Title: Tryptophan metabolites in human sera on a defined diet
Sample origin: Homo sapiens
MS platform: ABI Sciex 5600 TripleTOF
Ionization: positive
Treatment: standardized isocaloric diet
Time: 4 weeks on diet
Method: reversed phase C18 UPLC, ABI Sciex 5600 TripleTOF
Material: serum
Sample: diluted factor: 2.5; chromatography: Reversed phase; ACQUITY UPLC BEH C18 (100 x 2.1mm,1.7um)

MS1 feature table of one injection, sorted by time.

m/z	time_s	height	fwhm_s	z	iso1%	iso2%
157.981	166	2.5e2	16	-	-	-
128.962	166	2.4e2	32	-	-	-
173.095	166	2.4e2	25	-	-	-
114.100	166	2.3e2	21	-	-	-
113.117	166	2.3e2	9	-	-	-
373.141	166	2.2e2	25	-	-	-
141.080	166	2.2e2	18	-	-	-
327.115	166	2.1e2	18	-	-	-
202.971	166	2.1e2	9	-	-	-
351.345	166	2.0e2	16	-	-	-
102.064	166	1.9e2	14	-	-	-
118.132	166	1.9e2	41	-	-	-
372.140	166	1.9e2	14	-	-	-
110.017	166	1.8e2	30	-	-	-
157.099	166	1.8e2	9	-	-	-
126.066	166	1.7e2	18	-	-	-
102.099	166	1.6e2	9	-	-	-
275.918	166	1.6e2	23	-	-	-
141.176	166	1.6e2	16	-	-	-
273.196	166	1.4e2	16	-	-	-
111.124	166	1.4e2	23	-	-	-
128.981	166	1.3e2	69	-	-	-
141.996	166	1.3e2	7	-	-	-
108.089	166	1.2e2	21	-	-	-
94.072	166	1.1e2	14	-	-	-
133.112	166	1.0e2	16	-	-	-
177.070	166	9.7e1	18	-	-	-
147.127	166	8.8e1	23	-	-	-
201.976	166	8.3e1	39	-	-	-
88.083	166	8.2e1	25	-	-	-
122.091	166	8.0e1	21	-	-	-
130.134	166	7.5e1	16	-	-	-
186.133	166	6.0e1	11	-	-	-
90.514	166	5.5e1	34	-	-	-
144.115	168	1.4e2	16	-	-	-
53.847	168	7.4e1	37	-	-	-
172.112	170	1.3e2	28	-	-	-
151.124	170	7.5e1	28	-	-	-
204.028	173	8.2e2	11	-	-	-
169.035	173	6.0e2	9	-	-	-
199.167	173	4.6e2	9	-	-	-
127.084	173	3.8e2	11	-	-	-
146.131	173	3.2e2	14	-	-	-
53.017	173	3.1e2	39	-	-	-
55.010	173	2.3e2	28	-	-	-
229.092	173	1.9e2	21	-	-	-
223.154	173	1.2e2	18	-	-	-
82.019	173	5.7e1	37	-	-	-
83.066	173	4.1e1	14	-	-	-
465.502	175	6.7e2	9	-	-	-
391.326	175	3.9e2	14	-	-	-
149.037	175	3.8e2	28	-	-	-
341.132	175	3.1e2	9	-	-	-
239.116	175	2.6e2	9	-	-	-
381.319	175	2.5e2	9	-	-	-
145.062	175	2.0e2	62	-	-	-
101.972	175	2.0e2	23	-	-	-
98.069	175	1.8e2	14	-	-	-
161.026	175	1.6e2	25	-	-	-
95.092	175	1.6e2	9	-	-	-
101.068	175	1.6e2	18	-	-	-
107.960	175	1.6e2	11	-	-	-
95.056	175	1.6e2	16	-	-	-
116.081	175	1.6e2	18	-	-	-
103.965	175	1.6e2	11	-	-	-
392.334	175	1.5e2	16	-	-	-
137.144	175	1.3e2	14	-	-	-
155.096	175	1.3e2	39	-	-	-
138.067	175	1.1e2	39	-	-	-
86.066	175	9.5e1	64	-	-	-
104.078	175	9.3e1	34	-	-	-
221.211	175	9.1e1	18	-	-	-
129.982	175	7.0e1	44	-	-	-
190.952	177	2.3e2	64	-	-	-
195.142	177	1.3e2	34	-	-	-
371.141	180	7.6e2	23	-	-	-
353.355	180	6.4e2	11	-	-	-
217.127	180	5.8e2	34	-	-	-
136.074	180	5.6e2	41	-	-	-
195.933	180	4.9e2	30	-	-	-
141.971	180	4.3e2	32	-	-	-
220.135	180	4.0e2	16	-	-	-
208.965	180	3.9e2	11	-	-	-
186.974	180	3.7e2	11	-	-	-
140.105	180	3.7e2	30	-	-	-
115.973	180	3.4e2	44	-	-	-
372.144	180	3.2e2	30	-	-	-
149.105	180	3.1e2	51	-	-	-
383.336	180	2.8e2	18	-	-	-
141.001	180	2.7e2	25	-	-	-
335.163	180	2.5e2	25	-	-	-
235.193	180	2.3e2	16	-	-	-
158.131	180	2.3e2	11	-	-	-
241.277	180	2.1e2	14	-	-	-
229.168	180	2.0e2	11	-	-	-
371.356	180	1.9e2	16	-	-	-
355.147	180	1.7e2	16	-	-	-
281.082	180	1.7e2	16	-	-	-
385.347	180	1.5e2	18	-	-	-
128.077	180	1.3e2	11	-	-	-
139.051	180	1.2e2	34	-	-	-
209.113	180	1.1e2	18	-	-	-
152.084	180	8.8e1	67	-	-	-
239.262	180	7.8e1	37	-	-	-
115.063	182	5.9e2	11	-	-	-
91.061	182	4.3e2	9	-	-	-
171.080	182	3.3e2	11	-	-	-
158.097	182	1.7e2	30	-	-	-
113.069	182	1.4e2	18	-	-	-
172.994	182	5.9e1	48	-	-	-
130.097	184	2.1e2	16	-	-	-
181.065	184	2.1e2	9	-	-	-
141.066	184	1.9e2	9	-	-	-
157.112	184	1.2e2	11	-	-	-
84.087	184	8.8e1	16	-	-	-
130.018	184	4.8e1	32	-	-	-
123.065	189	2.0e2	92	-	-	-
223.087	189	8.2e1	28	-	-	-
61.043	193	4.3e2	78	-	-	-
281.144	193	3.1e2	14	-	-	-
137.072	193	2.9e2	18	-	-	-
121.075	193	2.5e2	16	-	-	-
173.095	193	1.4e2	14	-	-	-
107.057	193	9.0e1	18	-	-	-
109.037	193	3.9e1	44	-	-	-
121.037	196	3.2e2	11	-	-	-
94.072	196	1.7e2	11	-	-	-
220.135	198	2.7e2	30	-	-	-
199.079	198	7.3e1	14	-	-	-
196.120	198	5.8e1	23	-	-	-
229.167	198	4.5e1	23	-	-	-
87.050	198	3.9e1	23	-	-	-
202.971	200	9.8e1	14	-	-	-
193.141	200	8.2e1	34	-	-	-
116.984	200	6.1e1	21	-	-	-
257.273	200	6.1e1	9	-	-	-
111.125	200	4.8e1	34	-	-	-
146.946	200	3.8e1	21	-	-	-
139.088	203	5.4e2	9	-	-	-
157.099	203	4.2e2	7	-	-	-
197.100	203	1.9e2	14	-	-	-
141.104	203	1.9e2	23	-	-	-
111.090	203	1.2e2	18	-	-	-
212.995	203	1.1e2	53	-	-	-
97.072	203	1.0e2	23	-	-	-
221.138	203	7.8e1	18	-	-	-
164.935	203	7.3e1	14	-	-	-
179.125	203	5.7e1	21	-	-	-
184.116	203	5.6e1	23	-	-	-
206.108	203	4.8e1	21	-	-	-
130.171	203	3.4e1	14	-	-	-
161.985	205	1.2e2	18	-	-	-
154.101	205	9.6e1	23	-	-	-
135.093	205	7.3e1	9	-	-	-
163.090	205	5.8e1	18	-	-	-
158.132	207	5.1e2	11	-	-	-
210.944	207	4.1e2	32	-	-	-
169.113	207	3.4e2	12	-	-	-
170.097	207	2.8e2	11	-	-	-
142.099	207	2.5e2	9	-	-	-
216.110	207	1.6e2	12	-	-	-
101.067	207	1.5e2	14	-	-	-
155.097	207	1.3e2	44	-	-	-
83.055	207	8.4e1	21	-	-	-
227.960	207	7.3e1	16	-	-	-
142.951	207	6.9e1	28	-	-	-
268.996	207	6.5e1	16	-	-	-
135.056	207	5.6e1	34	-	-	-
102.063	207	4.8e1	37	-	-	-
88.082	207	4.2e1	16	-	-	-
218.948	207	3.9e1	23	-	-	-
114.065	207	3.7e1	48	-	-	-
132.077	212	9.0e1	85	-	-	-
172.149	212	4.8e1	18	-	-	-
138.067	212	4.1e1	18	-	-	-
186.974	214	4.5e2	39	-	-	-
313.175	214	2.4e2	9	-	-	-
171.097	214	1.3e2	28	-	-	-
161.112	214	1.1e2	18	-	-	-
221.176	214	1.1e2	28	-	-	-
170.133	214	9.3e1	18	-	-	-
201.975	214	8.9e1	34	-	-	-
84.088	214	8.6e1	9	-	-	-
141.081	214	7.9e1	28	-	-	-
215.994	214	7.9e1	21	-	-	-
113.043	214	6.6e1	23	-	-	-
99.956	214	4.9e1	14	-	-	-
141.000	216	1.0e2	23	-	-	-
120.089	216	4.3e1	16	-	-	-
472.738	219	5.5e2	9	-	-	-
56.968	219	1.6e2	25	-	-	-
61.011	219	1.5e2	16	-	-	-
107.959	219	1.2e2	28	-	-	-
121.038	219	9.5e1	21	-	-	-
87.950	219	6.1e1	21	-	-	-
100.084	221	6.2e2	9	-	-	-
72.085	221	1.9e2	11	-	-	-
197.145	221	7.2e1	21	-	-	-
82.019	221	6.6e1	41	-	-	-
70.070	221	5.5e1	39	-	-	-
166.102	223	4.3e2	11	-	-	-
156.116	223	2.6e2	11	-	-	-
258.124	223	2.0e2	11	-	-	-
123.056	223	2.0e2	18	-	-	-
202.127	223	1.8e2	9	-	-	-
144.078	223	1.2e2	14	-	-	-
133.940	223	8.4e1	23	-	-	-
135.129	223	7.9e1	44	-	-	-
197.931	223	7.6e1	7	-	-	-
239.173	226	2.8e2	16	-	-	-
132.113	226	2.2e2	14	-	-	-
221.210	226	7.3e1	16	-	-	-
164.087	228	2.0e2	9	-	-	-
169.138	228	7.0e1	18	-	-	-
181.103	230	6.1e2	9	-	-	-
163.091	230	4.2e2	9	-	-	-
195.121	230	2.8e2	14	-	-	-
180.083	230	1.1e2	23	-	-	-
279.190	230	8.3e1	7	-	-	-
219.128	230	5.5e1	14	-	-	-
70.996	232	4.5e1	53	-	-	-
139.088	235	3.1e2	18	-	-	-
355.107	235	2.6e2	14	-	-	-
128.982	235	2.0e2	37	-	-	-
136.934	235	1.9e2	34	-	-	-
234.117	235	1.6e2	16	-	-	-
141.083	235	1.2e2	9	-	-	-
238.968	235	1.2e2	23	-	-	-
182.980	235	1.1e2	41	-	-	-
143.092	235	1.1e2	21	-	-	-
167.087	235	9.8e1	23	-	-	-
160.980	235	9.7e1	23	-	-	-
209.138	235	9.5e1	14	-	-	-
165.105	235	9.3e1	16	-	-	-
115.949	235	8.6e1	14	-	-	-
103.963	235	8.1e1	25	-	-	-
85.107	235	7.3e1	30	-	-	-
91.510	235	6.9e1	7	-	-	-
155.017	235	6.9e1	30	-	-	-
121.111	235	6.9e1	39	-	-	-
144.995	235	5.0e1	21	-	-	-
130.019	235	3.9e1	28	-	-	-
83.946	235	3.8e1	23	-	-	-
139.976	235	3.3e1	21	-	-	-
177.965	237	3.4e2	23	-	-	-
193.939	237	1.6e2	18	-	-	-
80.029	237	4.0e1	44	-	-	-
271.293	239	2.4e2	25	-	-	-
205.106	239	1.9e2	16	-	-	-
182.099	239	1.8e2	21	-	-	-
275.917	239	1.7e2	21	-	-	-
465.492	239	1.6e2	14	-	-	-
195.140	239	1.2e2	9	-	-	-
144.113	239	8.6e1	18	-	-	-
102.020	239	8.5e1	48	-	-	-
197.015	239	8.4e1	23	-	-	-
288.933	239	6.4e1	32	-	-	-
100.049	242	2.9e1	23	-	-	-
352.351	244	8.0e2	28	-	-	-
371.143	244	5.7e2	16	-	-	-
118.096	244	5.6e2	34	-	-	-
201.130	244	4.6e2	9	-	-	-
353.356	244	4.3e2	21	-	-	-
208.964	244	3.5e2	32	-	-	-
391.329	244	2.9e2	28	-	-	-
203.073	244	2.8e2	16	-	-	-
187.078	244	2.1e2	37	-	-	-
234.005	244	1.9e2	11	-	-	-
172.113	244	1.9e2	18	-	-	-
153.068	244	1.8e2	16	-	-	-
98.991	244	1.6e2	55	-	-	-
143.046	244	1.5e2	12	-	-	-
152.087	244	1.5e2	18	-	-	-
171.095	244	1.5e2	28	-	-	-
158.017	244	1.5e2	28	-	-	-
175.994	244	1.4e2	44	-	-	-
125.976	244	1.4e2	14	-	-	-
170.133	244	1.3e2	18	-	-	-
185.099	244	1.3e2	14	-	-	-
384.340	244	1.2e2	21	-	-	-
253.207	244	1.2e2	25	-	-	-
118.946	244	1.1e2	23	-	-	-
215.110	244	1.1e2	28	-	-	-
229.239	244	1.0e2	14	-	-	-
137.999	244	9.7e1	23	-	-	-
111.125	244	9.4e1	18	-	-	-
200.146	244	9.1e1	16	-	-	-
163.956	244	8.9e1	23	-	-	-
236.193	244	8.4e1	34	-	-	-
327.112	244	8.1e1	14	-	-	-
200.094	244	7.8e1	16	-	-	-
193.111	244	7.7e1	16	-	-	-
85.001	244	7.6e1	18	-	-	-
168.081	244	7.6e1	12	-	-	-
223.085	244	7.2e1	39	-	-	-
111.974	244	6.2e1	21	-	-	-
84.087	244	5.0e1	32	-	-	-
99.089	244	4.1e1	23	-	-	-
81.076	246	6.1e2	14	-	-	-
133.076	246	6.0e2	14	-	-	-
79.059	246	4.9e2	11	-	-	-
97.072	246	3.0e2	9	-	-	-
55.010	246	2.6e2	48	-	-	-
144.079	246	1.7e2	9	-	-	-
113.069	246	1.6e2	18	-	-	-
198.098	246	1.2e2	16	-	-	-
75.049	246	5.4e1	48	-	-	-
137.072	249	8.4e2	12	-	-	-
155.085	249	8.1e2	9	-	-	-
244.028	249	2.8e2	7	-	-	-
109.073	249	2.8e2	14	-	-	-
127.087	249	1.6e2	18	-	-	-
139.052	249	1.3e2	16	-	-	-
111.052	249	1.3e2	12	-	-	-
156.083	249	1.3e2	25	-	-	-
135.956	249	9.9e1	23	-	-	-
123.126	249	8.5e1	18	-	-	-
121.040	249	7.5e1	14	-	-	-
131.129	249	7.4e1	16	-	-	-
202.129	249	6.9e1	18	-	-	-
83.055	249	6.2e1	37	-	-	-
136.124	249	5.7e1	18	-	-	-
146.131	249	4.2e1	34	-	-	-
171.164	251	1.9e2	18	-	-	-
159.126	251	3.8e1	21	-	-	-
149.037	253	3.6e2	53	-	-	-
181.101	253	2.1e2	9	-	-	-
124.049	253	2.1e2	11	-	-	-
117.968	253	1.8e2	32	-	-	-
141.001	253	1.7e2	21	-	-	-
179.123	253	1.7e2	11	-	-	-
197.934	253	1.4e2	11	-	-	-
168.119	253	1.3e2	9	-	-	-
130.098	253	1.3e2	11	-	-	-
102.099	253	1.3e2	41	-	-	-
104.017	253	1.1e2	46	-	-	-
115.951	253	1.0e2	11	-	-	-
87.950	253	9.1e1	34	-	-	-
230.123	253	7.8e1	18	-	-	-
100.121	253	7.0e1	16	-	-	-
79.004	253	6.8e1	39	-	-	-
178.104	253	5.1e1	23	-	-	-
258.125	255	3.4e2	18	-	-	-
211.164	255	5.6e1	11	-	-	-
56.015	255	4.2e1	48	-	-	-
211.115	258	7.2e2	11	-	-	-
283.206	258	4.3e2	9	-	-	-
305.192	258	3.5e2	18	-	-	-
155.085	258	3.3e2	14	-	-	-
135.092	258	3.2e2	14	-	-	-
100.964	258	2.9e2	23	-	-	-
193.105	258	2.3e2	9	-	-	-
279.194	258	2.3e2	9	-	-	-
258.914	258	2.0e2	32	-	-	-
167.933	258	1.8e2	28	-	-	-
145.968	258	1.7e2	30	-	-	-
172.149	258	1.7e2	37	-	-	-
212.995	258	1.5e2	14	-	-	-
143.094	258	1.4e2	14	-	-	-
371.357	258	1.4e2	18	-	-	-
355.150	258	1.4e2	30	-	-	-
93.077	258	1.4e2	23	-	-	-
193.938	258	1.2e2	18	-	-	-
154.981	258	8.4e1	32	-	-	-
256.294	258	8.0e1	14	-	-	-
104.079	258	7.8e1	34	-	-	-
141.081	258	7.5e1	23	-	-	-
101.067	258	7.0e1	28	-	-	-
139.088	260	6.5e2	11	-	-	-
128.118	260	5.1e2	16	-	-	-
111.090	260	2.3e2	14	-	-	-
74.065	260	7.1e1	64	-	-	-
161.985	260	6.3e1	23	-	-	-
209.959	260	5.3e1	28	-	-	-
273.195	262	1.2e2	14	-	-	-
154.104	262	9.3e1	28	-	-	-
160.148	265	7.3e2	16	-	-	-
327.115	265	7.8e1	14	-	-	-
132.015	265	6.8e1	28	-	-	-
233.120	267	3.4e2	11	-	-	-
97.974	267	3.1e2	39	-	-	-
126.975	267	2.8e2	55	-	-	-
139.020	267	2.4e2	12	-	-	-
161.029	267	2.0e2	18	-	-	-
223.118	267	1.6e2	14	-	-	-
147.126	267	1.4e2	55	-	-	-
193.142	267	1.2e2	37	-	-	-
179.087	267	1.2e2	14	-	-	-
100.941	267	9.1e1	28	-	-	-
172.009	267	9.0e1	11	-	-	-
217.881	267	7.8e1	21	-	-	-
151.125	267	7.6e1	18	-	-	-
157.099	267	7.5e1	18	-	-	-
99.957	267	7.4e1	7	-	-	-
221.138	267	7.1e1	14	-	-	-
208.118	267	6.8e1	14	-	-	-
221.211	267	5.7e1	25	-	-	-
158.095	267	4.8e1	14	-	-	-
90.514	269	8.4e1	46	-	-	-
237.968	269	8.4e1	9	-	-	-
